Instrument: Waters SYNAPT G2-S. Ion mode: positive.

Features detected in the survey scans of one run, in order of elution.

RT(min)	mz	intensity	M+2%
8.79	177.112	5.5e2	-
8.81	319.283	7.0e2	-
8.81	530.369	6.3e2	-
8.81	413.290	3.9e2	-
8.82	374.302	7.0e2	-
8.82	399.215	4.5e2	-
8.82	362.305	4.0e2	-
8.82	577.341	3.5e2	-
8.84	550.388	5.1e2	-
8.84	311.127	4.2e2	-
8.86	367.246	1.3e3	-
8.86	886.611	5.7e2	-
8.86	305.245	5.2e2	-
8.86	812.438	3.7e2	-
8.87	388.394	7.7e3	-
8.87	550.628	1.1e3	-
8.87	337.274	9.4e2	-
8.87	798.556	5.4e2	-
8.90	429.260	1.3e3	-
8.90	377.267	1.2e3	-
8.90	754.531	1.1e3	-
8.90	393.242	7.2e2	-
8.90	443.218	7.1e2	-
8.90	584.484	5.7e2	-
8.90	856.604	3.5e2	-
8.92	730.566	1.2e3	-
8.92	710.503	9.1e2	-
8.92	636.464	6.6e2	-
8.92	579.291	6.1e2	-
8.92	812.564	4.1e2	-
8.94	311.256	5.5e3	-
8.94	327.230	8.8e2	-
8.94	768.545	6.4e2	-
8.94	733.515	5.7e2	-
8.94	350.255	4.3e2	-
8.94	705.502	3.6e2	-
8.95	510.392	2.3e3	-
8.95	790.590	1.5e3	-
8.95	834.614	7.9e2	-
8.95	724.521	7.8e2	-
